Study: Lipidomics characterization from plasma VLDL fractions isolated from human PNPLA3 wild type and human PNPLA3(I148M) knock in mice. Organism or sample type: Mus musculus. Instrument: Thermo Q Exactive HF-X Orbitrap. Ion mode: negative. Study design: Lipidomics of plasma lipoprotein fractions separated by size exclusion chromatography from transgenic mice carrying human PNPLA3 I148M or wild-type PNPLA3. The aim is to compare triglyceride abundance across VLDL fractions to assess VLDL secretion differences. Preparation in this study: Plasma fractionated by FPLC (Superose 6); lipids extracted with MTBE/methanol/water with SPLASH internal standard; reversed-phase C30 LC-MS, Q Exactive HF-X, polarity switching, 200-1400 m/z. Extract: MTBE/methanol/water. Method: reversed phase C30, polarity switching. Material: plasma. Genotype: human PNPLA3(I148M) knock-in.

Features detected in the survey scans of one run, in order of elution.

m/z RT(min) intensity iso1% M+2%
934.5844 13.22 1.7e5 - -
737.5837 13.22 1.7e5 - -
355.0872 13.22 1.5e5 - -
249.0099 13.22 1.4e5 - -
550.8801 13.22 1.3e5 - -
540.8580 13.22 1.3e5 - -
290.1193 13.22 1.2e5 - -
243.0604 13.22 1.2e5 - -
386.1299 13.22 1.1e5 - -
552.9426 13.22 1.0e5 - -
586.8382 13.22 9.9e4 - -
455.4114 13.22 9.6e4 - -
548.9487 13.22 9.4e4 - -
911.5857 13.22 9.0e4 - -
508.8939 13.22 8.5e4 - -
788.5804 13.22 8.1e4 - -
301.1150 13.22 7.9e4 - -
314.1089 13.22 7.7e4 - -
472.9107 13.22 7.6e4 - -
542.8538 13.22 6.7e4 - -
357.2257 13.22 6.1e4 - -
231.1102 13.22 5.0e4 - -
468.9419 13.23 2.2e5 - -
470.9389 13.23 2.2e5 - -
552.8771 13.23 1.8e5 - -
574.8849 13.23 1.7e5 - -
484.9550 13.23 1.7e5 - -
554.8738 13.23 1.4e5 - -
550.9452 13.23 1.4e5 - -
1001.5676 13.23 1.3e5 60 -
927.5632 13.23 1.3e5 - -
770.9617 13.23 1.2e5 - -
534.9316 13.23 1.1e5 - -
582.9092 13.23 1.1e5 - -
588.8361 13.23 9.8e4 - -
798.0148 13.23 9.1e4 - -
483.4431 13.23 8.9e4 - -
494.8528 13.23 8.8e4 - -
948.6041 13.23 8.7e4 - -
602.8538 13.23 8.6e4 - -
885.5508 13.23 8.3e4 - -
458.8950 13.23 8.1e4 - -
1069.5547 13.23 8.0e4 - -
506.8723 13.23 8.0e4 - -
399.1501 13.23 7.9e4 - -
690.9558 13.23 7.4e4 - -
327.0928 13.23 7.3e4 - -
216.1177 13.23 7.1e4 - -
311.1693 13.23 6.9e4 - -
632.8830 13.23 6.9e4 - -
482.9579 13.25 1.7e5 - -
880.6175 13.25 1.5e5 - -
287.0984 13.25 1.4e5 - -
688.9582 13.25 1.3e5 - -
300.0814 13.25 1.3e5 - -
514.9216 13.25 1.0e5 - -
457.1672 13.25 9.3e4 - -
396.8912 13.25 8.9e4 - -
772.9583 13.25 8.3e4 - -
864.5866 13.25 7.6e4 - -
492.8558 13.25 7.6e4 - -
642.8075 13.25 7.3e4 - -
995.5510 13.25 7.1e4 - -
244.1067 13.25 6.9e4 - -
522.9102 13.25 6.7e4 - -
538.9267 13.26 1.7e5 - -
369.1030 13.26 1.4e5 - -
793.6301 13.26 1.4e5 - -
500.9065 13.26 1.2e5 - -
400.1087 13.26 9.8e4 - -
610.8429 13.26 9.3e4 - -
341.1083 13.26 8.2e4 - -
355.1241 13.26 7.7e4 - -
229.1074 13.26 5.2e4 - -
267.0680 13.28 1.4e5 - -
455.1515 13.28 1.2e5 - -
590.8979 13.28 1.1e5 - -
280.0899 13.28 9.2e4 - -
456.8980 13.28 8.9e4 - -
540.9239 13.28 8.2e4 - -
486.9523 13.28 7.7e4 - -
209.1540 13.28 7.2e4 - -
787.5771 13.29 1.6e5 - -
443.1514 13.29 1.5e5 - -
568.8929 13.29 1.5e5 - -
427.1561 13.29 1.1e5 - -
299.9192 13.29 1.1e5 - -
236.9298 13.29 1.1e5 - -
795.5934 13.29 8.7e4 - -
385.1344 13.29 8.4e4 - -
499.4366 13.29 6.6e4 - -
1016.5916 13.29 6.4e4 - -
384.0832 13.29 5.6e4 - -
383.1186 13.29 5.5e4 - -
598.9227 13.29 4.8e4 - -
249.9639 13.30 1.5e5 - -
287.0694 13.30 1.2e5 - -
652.8289 13.30 1.1e5 - -
230.0973 13.30 6.1e4 - -
359.1082 13.32 2.0e5 - -
654.8259 13.32 1.5e5 - -
344.0910 13.32 1.2e5 - -
218.0780 13.32 8.8e4 - -
331.1129 13.32 8.2e4 - -
634.8811 13.33 5.7e4 - -
636.8798 13.33 4.4e4 - -
638.8128 13.35 8.1e4 - -
238.0077 13.35 6.3e4 - -
248.9372 13.36 2.0e5 - -
413.0907 13.36 7.9e4 - -
325.1841 13.38 7.6e4 - -
202.9178 13.38 6.8e4 - -
397.3688 13.38 5.7e4 - -
481.4635 13.41 7.4e4 - -
229.1074 13.42 5.2e4 - -
212.9648 13.44 6.8e4 - -
299.9190 13.44 4.5e4 - -
231.0484 13.45 8.4e4 - -
466.9448 13.45 6.2e4 - -
346.9973 13.47 8.5e4 - -
411.3849 13.47 7.4e4 - -
656.8229 13.48 1.4e5 - -
312.9112 13.48 7.6e4 - -
350.8673 13.48 7.5e4 - -
227.0279 13.48 6.0e4 - -
608.8463 13.50 1.7e5 - -
358.8993 13.50 1.0e5 - -
292.0902 13.50 6.8e4 - -
253.1446 13.51 1.1e5 - -
224.8516 13.53 1.5e5 - -
358.0867 13.53 7.2e4 - -
218.0780 13.53 5.2e4 - -
582.8826 13.54 9.8e4 - -
249.1199 13.54 9.1e4 - -
325.1845 13.54 9.1e4 - -
483.4430 13.54 8.2e4 - -
492.8561 13.54 4.8e4 - -
248.8313 13.57 1.2e5 - -
708.5476 13.57 9.7e4 - -
576.8818 13.57 6.4e4 - -
285.9092 13.57 5.0e4 - -
414.9852 13.59 5.7e4 - -
290.1193 13.60 7.5e4 - -
228.9053 13.63 1.4e5 - -
232.9319 13.63 9.1e4 - -
311.1690 13.63 8.8e4 - -
550.8804 13.63 6.9e4 - -
642.8070 13.63 4.2e4 - -
582.8814 13.66 7.9e4 - -
453.4319 13.66 7.2e4 - -
209.1541 13.66 6.3e4 - -
735.5825 13.68 8.8e4 - -
329.1580 13.68 5.9e4 - -
248.9326 13.69 7.7e4 - -
362.9415 13.71 9.0e4 - -
301.1151 13.71 5.6e4 - -
301.5263 13.74 6.8e4 - -
702.5080 13.74 6.5e4 - -
287.0695 13.74 6.3e4 - -
456.8979 13.74 5.5e4 - -
237.0756 13.75 7.9e4 - -
311.1690 13.75 6.9e4 - -
216.1176 13.75 6.2e4 - -
411.3849 13.77 7.5e4 - -
640.8102 13.77 6.6e4 - -
312.9109 13.78 1.1e5 - -
299.9191 13.78 8.8e4 - -
303.9142 13.78 7.3e4 - -
731.6229 13.79 6.4e4 - -
514.9210 13.79 4.9e4 - -
250.1590 13.81 9.9e4 - -
304.9142 13.81 9.2e4 - -
634.8818 13.81 6.4e4 - -
508.8938 13.81 5.7e4 - -
467.9483 13.81 4.9e4 - -
248.9493 13.84 2.3e5 - -
230.0413 13.84 7.8e4 - -
719.5871 13.84 7.6e4 - -
590.8977 13.84 5.1e4 - -
229.1085 13.84 4.6e4 - -
334.0263 13.85 5.8e4 - -
701.5850 13.87 6.9e4 - -
231.0480 13.87 6.0e4 - -
757.6473 13.88 1.7e5 57 -
236.9296 13.88 1.1e5 - -
664.5723 13.90 1.4e5 - -
292.0903 13.90 5.2e4 - -
285.9090 13.91 5.7e4 - -
560.8760 13.93 2.2e5 - -
556.8751 13.93 5.0e4 - -
372.1272 13.94 8.0e4 - -
219.0984 13.94 7.5e4 - -
610.8424 13.97 8.2e4 - -
355.0870 13.97 7.2e4 - -
507.2074 13.97 6.0e4 - -
230.0976 13.97 5.0e4 - -
200.9190 13.99 9.0e4 - -
248.7294 13.99 6.8e4 - -
393.9433 13.99 5.4e4 - -
369.1030 14.00 7.5e4 - -
